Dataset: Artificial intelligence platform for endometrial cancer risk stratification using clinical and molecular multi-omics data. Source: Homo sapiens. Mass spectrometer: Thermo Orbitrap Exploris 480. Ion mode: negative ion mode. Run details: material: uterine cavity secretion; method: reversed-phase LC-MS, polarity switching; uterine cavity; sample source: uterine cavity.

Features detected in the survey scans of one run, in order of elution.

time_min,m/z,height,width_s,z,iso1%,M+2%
0.86,245.114,6.4e5,3,-,-,-
0.86,366.760,6.4e5,5,-,-,-
0.86,364.026,5.9e5,6,-,-,-
0.87,160.999,4.1e6,3,-,-,-
0.87,73.030,2.9e6,4,-,-,-
0.87,154.928,2.3e6,8,-,-,-
0.87,215.054,2.2e6,3,-,-,-
0.87,162.996,1.6e6,3,-,-,-
0.87,369.590,1.1e6,7,-,-,-
0.87,357.055,9.8e5,2,-,-,-
0.87,185.043,9.8e5,3,-,-,-
0.87,320.859,6.6e5,7,-,-,-
0.88,248.960,5.4e6,7,-,-,-
0.88,132.030,5.2e6,10,1,6,-
0.88,96.960,4.8e6,5,-,-,-
0.88,208.845,1.8e6,5,-,-,-
0.88,170.944,1.7e6,3,-,-,-
0.88,194.989,1.6e6,9,-,-,-
0.88,192.023,1.1e6,13,-,-,-
0.88,319.066,7.4e5,7,-,-,-
0.88,322.856,7.4e5,7,-,-,-
0.88,576.565,7.2e5,4,-,-,-
0.88,166.014,6.7e5,8,-,-,-
0.88,344.731,5.6e5,3,-,-,-
0.88,343.901,5.4e5,4,-,-,-
0.88,354.780,5.1e5,4,-,-,-
0.88,380.085,5.1e5,6,-,-,-
0.90,236.866,1.3e6,5,-,-,-
0.90,448.004,1.3e6,10,-,-,-
0.90,156.925,9.7e5,15,-,-,-
0.90,229.012,7.4e5,19,-,-,-
0.90,273.038,6.5e5,12,-,-,-
0.90,219.078,6.1e5,5,-,-,-
0.90,292.140,5.2e5,9,-,-,-
0.92,131.035,1.2e6,3,-,-,-
0.92,292.845,9.0e5,7,-,-,-
0.92,290.848,7.2e5,5,-,-,-
0.92,168.893,6.5e5,11,-,-,-
0.92,159.528,6.0e5,9,-,-,-
0.92,87.045,5.6e5,3,-,-,-
0.92,308.820,5.2e5,5,-,-,-
0.93,184.986,1.2e6,51,-,-,-
0.93,470.669,7.1e5,4,-,-,-
0.93,314.893,6.4e5,9,-,-,-
0.94,118.970,2.6e6,9,-,-,-
0.94,258.913,9.3e5,9,-,-,-
0.94,166.898,6.2e5,10,-,-,-
0.94,316.890,5.5e5,9,-,-,-
0.95,178.973,1.3e6,15,-,-,-
0.95,269.088,8.4e5,7,-,-,-
0.95,278.853,7.8e5,9,-,-,-
0.95,129.017,7.1e5,7,-,-,-
0.96,224.999,3.4e6,7,-,-,-
0.96,88.988,9.8e5,9,-,-,-
0.96,174.030,6.8e5,9,-,-,-
0.96,239.077,6.6e5,14,-,-,-
0.97,338.937,9.4e5,9,-,-,-
0.97,256.934,7.0e5,10,-,-,-
1.00,171.028,5.5e6,15,1,6,-
1.00,362.982,9.3e5,11,-,-,-
1.00,280.979,9.3e5,11,-,-,-
1.01,276.799,5.4e6,12,-,-,-
1.01,96.960,3.8e6,6,-,-,-
1.01,116.072,2.7e6,7,-,-,-
1.01,305.023,1.7e6,13,-,-,-
1.01,292.773,1.4e6,11,-,-,-
1.01,282.958,7.9e5,12,-,-,-
1.01,250.031,6.6e5,11,-,-,-
1.01,210.038,5.2e5,15,-,-,-
1.02,208.908,9.2e5,9,-,-,-
1.02,247.014,7.4e5,15,-,-,-
1.03,387.026,1.1e6,13,-,-,-
1.04,380.714,2.6e6,14,-,-,-
1.04,253.810,1.4e6,9,-,-,-
1.05,212.021,7.4e5,25,-,-,-
1.05,189.034,6.9e5,11,-,-,-
1.06,200.014,6.7e5,9,-,-,-
1.07,316.739,6.6e5,13,-,-,-
1.08,156.991,1.1e6,20,-,-,-
1.08,176.981,8.4e5,38,-,-,-
1.08,207.870,7.0e5,11,-,-,-
1.08,203.057,6.0e5,22,-,-,-
1.10,223.020,1.2e6,15,-,-,-
1.10,117.056,1.0e6,8,-,-,-
1.10,261.942,9.3e5,36,-,-,-
1.11,112.052,2.1e6,19,-,-,-
1.11,288.988,7.6e5,11,-,-,-
1.11,227.101,6.9e5,23,-,-,-
1.12,266.076,5.4e5,12,-,-,-
1.13,144.067,2.5e6,10,1,8,-
1.13,242.101,1.6e6,14,-,-,-
1.13,276.558,1.0e6,17,2,24,-
1.13,344.998,8.7e5,199,-,-,-
1.15,212.090,4.9e6,17,1,10,-
1.15,188.046,3.4e6,19,1,6,35
1.16,554.123,1.9e6,13,1,24,-
1.16,288.120,1.0e6,11,-,-,-
1.16,180.879,6.8e5,6,-,-,-
1.16,167.011,5.3e5,3,-,-,-
1.17,178.880,1.8e6,6,-,-,-
1.17,247.810,1.6e6,7,-,-,-
1.17,249.808,9.0e5,5,-,-,-
1.17,131.083,8.9e5,36,-,-,-
1.17,193.951,8.3e5,11,-,-,-
1.17,272.099,6.8e5,11,-,-,-
1.18,103.040,2.6e6,5,-,-,-
1.18,116.072,1.3e6,5,-,-,-
1.18,224.980,9.8e5,10,-,-,-
1.18,283.164,8.0e5,9,-,-,-
1.18,271.006,7.3e5,9,-,-,-
1.18,288.076,5.7e5,11,-,-,-
1.18,296.063,5.3e5,12,-,-,-
1.18,246.962,5.3e5,9,-,-,-
1.21,131.091,1.9e6,14,-,-,-
1.21,306.077,1.5e6,11,1,18,-
1.21,124.015,1.4e6,4,-,-,-
1.21,693.064,1.4e6,11,1,33,28
1.21,238.025,1.3e6,11,1,16,-
1.21,331.072,8.9e5,12,-,-,-
1.21,154.974,7.3e5,9,-,-,-
1.21,567.052,6.8e5,24,-,-,-
1.21,289.068,6.0e5,17,-,-,-
1.21,264.934,5.9e5,8,-,-,-
1.22,362.051,2.6e6,13,1,10,-
1.22,152.978,1.5e6,10,-,-,-
1.22,327.051,9.6e5,11,2,48,-
1.22,155.874,6.6e5,11,-,-,-
1.22,303.952,6.4e5,36,-,-,-
1.23,316.060,3.0e6,10,2,29,-
1.23,116.929,1.7e6,24,-,-,-
1.23,335.049,1.5e6,7,-,-,-
1.23,168.018,1.1e6,10,-,-,-
1.23,202.049,9.5e5,13,-,-,-
1.24,655.109,4.7e6,11,1,24,13
1.24,272.089,2.8e6,11,1,14,-
1.24,677.090,2.8e6,10,1,26,-
1.24,649.100,1.8e6,9,1,24,19
1.24,671.082,1.7e6,9,1,27,21
1.24,262.070,1.2e6,11,1,16,-
1.24,183.016,8.6e5,17,-,-,-
1.24,271.057,7.9e5,15,-,-,-
1.25,154.062,4.2e6,47,-,-,-
1.25,306.066,3.3e6,11,2,35,-
1.25,145.098,1.4e6,28,-,-,-
1.25,317.148,5.6e5,7,-,-,-
1.26,124.007,3.5e6,11,-,-,-
1.26,94.925,2.1e6,10,-,-,-
1.26,112.052,2.0e6,35,-,-,-
1.26,173.104,1.5e6,32,-,-,-
1.26,116.972,1.5e6,3,-,-,-
1.26,276.085,5.3e5,12,-,-,-
1.27,219.019,6.0e5,11,-,-,-
1.28,347.039,8.4e5,9,-,-,-
1.29,246.075,3.0e6,12,1,15,-
1.29,566.051,2.3e6,24,-,-,-
1.29,351.997,5.9e5,44,-,-,-
1.31,222.030,2.2e6,11,1,11,33
1.31,147.045,2.0e6,13,1,15,-
1.31,587.030,1.9e6,24,1,19,-
1.31,176.039,9.4e5,8,-,-,-
1.33,628.056,2.9e6,23,1,25,-
1.33,563.069,1.4e6,23,-,-,-
1.34,192.959,8.0e5,36,-,-,-
1.35,303.035,2.2e6,23,-,-,-
1.35,162.839,1.1e6,20,-,-,-
1.35,494.047,9.2e5,24,1,26,-
1.36,285.073,1.5e6,16,1,14,-
1.37,116.929,2.0e6,10,-,-,-
1.38,303.083,1.5e6,18,-,-,-
1.38,332.030,8.2e5,13,-,-,-
1.39,215.054,6.4e5,10,-,-,-
1.43,160.999,1.4e6,9,-,-,-
1.43,290.101,6.1e5,9,-,-,-
1.43,162.996,6.1e5,7,-,-,-
1.44,185.043,3.0e6,9,1,8,-
1.44,229.069,1.8e6,6,1,10,-
1.45,336.060,2.3e6,5,1,13,-
1.45,261.029,8.6e5,10,-,-,-
1.45,368.038,8.5e5,9,-,-,-
1.45,466.004,5.4e5,7,-,-,-
1.47,558.064,2.4e6,17,-,-,-
1.47,116.928,1.8e6,3,-,-,-
1.47,428.060,1.3e6,9,1,16,-
1.47,404.015,1.3e6,8,-,-,-
1.47,338.989,1.2e6,58,-,-,-
1.47,453.076,6.6e5,13,1,19,-
1.47,444.022,5.8e5,6,1,36,-
1.47,406.011,5.5e5,5,-,-,-
1.48,153.067,8.1e5,9,-,-,-
1.48,773.197,6.5e5,9,1,32,-
1.49,347.110,3.3e6,6,1,16,-
1.49,357.055,2.5e6,11,1,12,-
1.49,111.020,2.1e6,5,-,-,-
1.49,82.030,6.9e5,6,-,-,-
1.50,112.986,4.7e6,3,-,-,-
1.50,325.065,3.0e6,5,-,-,-
1.50,110.025,2.2e6,5,1,6,-
1.50,200.057,1.8e6,5,1,9,-
1.50,333.094,1.4e6,5,1,14,-
1.50,386.095,1.3e6,9,2,33,-
1.50,341.040,7.4e5,5,-,-,-
1.50,194.013,6.1e5,12,-,-,-
1.50,397.136,5.7e5,5,-,-,-
1.50,152.035,5.7e5,5,-,-,-
1.50,140.035,5.1e5,5,-,-,-
1.52,370.975,9.5e5,9,1,18,-
1.52,301.021,6.6e5,5,-,-,-
1.52,289.104,6.4e5,9,-,-,-
1.53,260.023,1.5e6,8,-,-,-
1.53,326.075,1.0e6,9,-,-,-
1.54,620.020,1.2e6,17,-,-,-
1.57,116.929,2.2e6,6,-,-,-
1.57,402.995,9.9e5,69,1,17,-
1.57,609.076,8.6e5,3,-,-,-
1.57,742.068,8.5e5,17,-,-,-
1.57,782.053,7.1e5,3,-,-,-
1.57,121.041,5.9e5,5,-,-,-
1.58,349.076,5.7e6,3,-,-,-
1.58,557.136,4.8e6,2,1,25,-
1.58,219.077,4.3e6,3,1,15,-
1.58,782.144,4.0e6,4,1,28,7
1.58,304.526,3.9e6,3,2,26,-
1.58,73.030,3.3e6,3,-,-,-
1.58,562.036,3.2e6,4,1,17,-
1.58,325.032,3.2e6,3,-,-,-
1.58,535.154,2.8e6,2,-,-,-
1.58,306.076,2.6e6,8,1,14,-
1.58,304.034,2.1e6,3,2,23,-
1.58,104.025,2.1e6,3,-,-,-
1.58,387.022,1.9e6,3,-,-,-
1.58,157.077,1.6e6,3,-,-,-
1.58,231.045,1.5e6,3,-,-,-
1.58,185.057,1.5e6,3,-,-,-
1.58,365.052,1.3e6,3,-,-,-
1.58,245.114,1.3e6,2,-,-,-
1.58,604.070,1.2e6,40,-,-,-
1.58,217.062,1.2e6,2,-,-,-
1.58,187.109,1.1e6,3,-,-,-
1.58,277.087,9.8e5,3,-,-,-
1.58,317.099,9.8e5,3,-,-,-
1.58,572.080,9.6e5,4,-,-,-
1.58,177.023,9.4e5,3,-,-,-
1.58,216.051,8.9e5,3,-,-,-
1.58,497.102,8.5e5,3,-,-,-
1.58,173.009,8.1e5,4,-,-,-
1.58,169.062,8.0e5,3,-,-,-
1.58,278.034,8.0e5,3,-,-,-
1.58,160.007,7.5e5,3,-,-,-
1.58,408.011,7.2e5,3,-,-,-
1.58,144.067,7.1e5,3,-,-,-
1.58,190.029,7.0e5,3,-,-,-
1.58,164.039,6.9e5,2,-,-,-
1.58,142.051,5.9e5,5,-,-,-
1.58,390.568,5.8e5,3,-,-,-
1.58,201.124,5.8e5,2,-,-,-
1.58,804.126,5.6e5,4,-,-,-
1.58,752.132,5.5e5,3,-,-,-
1.58,184.062,5.5e5,3,-,-,-
1.58,211.001,5.4e5,4,-,-,-
1.59,117.056,4.9e6,15,-,-,-
1.59,98.956,1.9e6,39,-,-,-
1.59,92.025,9.8e5,3,-,-,-
1.59,129.019,9.0e5,4,-,-,-
1.59,279.098,7.5e5,5,-,-,-
1.59,359.026,7.1e5,3,-,-,-
1.59,409.085,6.6e5,3,-,-,-
1.59,156.030,5.6e5,3,-,-,-
1.60,218.103,4.5e6,6,1,13,-
1.60,365.135,3.9e6,5,1,20,-
1.60,115.040,3.4e6,3,-,-,-
1.60,292.140,1.6e6,5,1,13,-
1.60,454.135,9.7e5,3,-,-,-
1.60,172.098,8.5e5,5,-,-,-
1.60,572.147,8.2e5,2,-,-,-
1.60,195.992,5.5e5,29,-,-,-
1.60,248.150,5.5e5,4,-,-,-
1.62,318.061,7.9e5,4,-,-,-
1.63,364.088,1.7e6,4,-,-,-
1.63,340.043,7.4e5,4,-,-,-
1.63,87.045,6.8e5,10,-,-,-
1.64,383.114,2.3e6,4,1,12,-
1.64,376.066,1.2e6,8,1,13,-
1.64,134.047,7.1e5,5,-,-,-
1.65,190.051,5.5e6,4,1,9,-
1.65,146.061,2.4e6,4,-,-,-
1.65,207.078,2.2e6,5,1,11,-
1.65,144.046,1.9e6,4,-,-,-
1.65,398.100,1.5e6,5,-,-,-
1.65,289.081,1.3e6,4,-,-,-
1.65,272.054,6.0e5,5,-,-,-
1.66,200.014,5.6e6,5,1,6,5
1.67,198.041,2.1e6,4,-,-,-
1.67,227.104,8.6e5,9,-,-,-
1.67,394.139,6.4e5,5,-,-,-
1.68,78.959,5.0e6,4,-,-,-
1.68,404.064,6.1e5,7,-,-,-
1.69,284.031,1.4e6,7,1,12,-
1.69,411.141,8.9e5,4,1,31,-
1.69,448.004,8.7e5,65,-,-,-
1.69,338.033,7.7e5,7,1,19,-
1.69,433.136,6.1e5,5,-,-,-
1.70,78.959,5.8e6,45,-,-,-
1.70,222.030,4.4e6,6,1,10,34
1.70,322.061,3.1e6,7,1,16,-
1.70,284.021,2.2e6,5,1,10,-
1.70,306.085,2.0e6,5,1,29,18
1.70,208.062,1.8e6,11,-,-,-
1.70,219.990,1.6e6,3,-,-,-
1.70,427.119,9.7e5,4,1,27,-
1.70,72.009,8.7e5,5,-,-,-
1.70,131.035,8.0e5,6,-,-,-
1.70,289.944,6.8e5,6,-,-,-
1.70,305.055,6.1e5,5,-,-,-
1.70,216.910,5.5e5,29,-,-,-
1.71,116.929,2.6e6,29,-,-,-
1.71,103.040,2.1e6,83,-,-,-
1.71,276.085,8.0e5,6,-,-,-
1.71,328.078,7.6e5,7,-,-,-
1.71,306.003,7.4e5,7,-,-,-
1.71,179.014,7.4e5,114,-,-,-
1.71,137.036,5.3e5,5,-,-,-
1.79,93.009,3.1e6,4,1,5,-
1.79,148.953,1.7e6,4,-,-,-
1.82,112.986,7.6e5,24,-,-,-
1.82,178.951,6.8e5,47,-,-,-
1.84,470.669,5.6e5,18,-,-,-
1.85,116.025,6.5e5,3,-,-,-
1.86,192.959,8.8e5,105,-,-,-
1.86,283.029,8.5e5,96,-,-,-
1.87,202.026,8.9e5,101,-,-,-
1.88,203.023,1.1e6,102,1,10,-
1.88,194.928,6.9e5,67,-,-,-
1.91,96.970,5.8e6,10,-,-,-
1.91,115.040,2.2e6,8,-,-,-
1.91,156.996,6.8e5,15,-,-,-
1.92,302.066,1.8e6,58,-,-,-
1.94,116.972,7.7e5,14,-,-,-
1.95,200.945,1.3e6,72,-,-,-
1.97,126.002,1.4e6,8,1,5,-
1.98,169.992,6.4e5,11,-,-,-
2.00,276.931,6.0e5,69,-,-,-
2.06,89.024,5.3e6,6,-,-,-
2.06,116.972,7.5e5,5,-,-,-
2.07,98.956,1.1e6,6,-,-,-
2.10,124.007,7.3e5,17,-,-,-
2.10,116.972,6.7e5,3,-,-,-
2.11,855.849,7.9e5,15,1,26,36
2.14,94.005,7.3e5,5,-,-,-
2.15,181.051,2.1e6,15,1,10,-
2.16,879.894,9.6e5,13,1,26,8
2.17,89.024,5.0e6,6,-,-,-
2.17,236.992,1.3e6,92,-,-,-
2.17,98.956,1.0e6,6,-,-,-
2.18,282.948,5.7e5,79,-,-,-
2.19,116.929,2.7e6,10,-,-,-
2.24,98.956,9.0e5,9,-,-,-
2.25,115.040,4.4e6,6,1,5,-
2.27,116.972,1.0e6,13,-,-,-
2.28,89.024,4.9e6,17,-,-,-
2.29,96.970,4.5e6,17,-,-,-
2.36,259.130,6.2e5,15,-,-,-
2.41,98.956,8.4e5,41,-,-,-
2.42,156.996,1.3e6,7,1,9,-
2.43,116.972,6.8e5,3,-,-,-
2.45,144.067,1.6e6,13,1,9,-
2.48,115.040,2.6e6,9,-,-,-
2.49,116.972,7.2e5,7,-,-,-
2.50,117.056,2.2e6,9,-,-,-
2.52,115.040,2.8e6,7,-,-,-
2.54,96.970,3.8e6,3,-,-,-
2.54,116.929,3.0e6,20,-,-,-
2.56,89.024,4.5e6,3,-,-,-
2.59,116.972,7.2e5,7,-,-,-
2.60,115.040,2.0e6,9,-,-,-
2.62,89.024,4.2e6,5,-,-,-
2.64,374.992,5.1e5,97,-,-,-
2.66,117.056,4.5e6,9,1,6,-
2.66,96.970,3.8e6,13,-,-,-
2.66,116.929,3.0e6,11,-,-,-
2.68,89.024,4.3e6,5,-,-,-
2.68,126.905,1.2e6,4,-,-,-
2.73,126.905,1.2e6,8,-,-,-
2.73,208.931,6.6e5,106,-,-,-
2.75,156.996,9.2e5,19,-,-,-
2.76,879.894,5.7e6,19,1,26,5
2.76,855.849,4.0e6,19,1,22,35
2.77,819.873,1.7e6,19,1,27,5
2.78,96.970,3.5e6,5,-,-,-
2.83,360.071,2.0e6,32,1,13,-
2.85,78.959,2.4e6,3,-,-,-
2.85,116.972,7.1e5,4,-,-,-
2.87,96.970,3.5e6,7,-,-,-
2.88,116.972,6.7e5,3,-,-,-
2.88,230.980,6.5e5,130,-,-,-
2.89,78.959,2.4e6,3,-,-,-
2.92,78.959,2.3e6,4,-,-,-
2.93,299.006,1.6e6,215,-,-,-
2.95,116.929,3.3e6,12,-,-,-
2.95,126.905,1.0e6,9,-,-,-
2.95,174.992,5.9e5,102,-,-,-
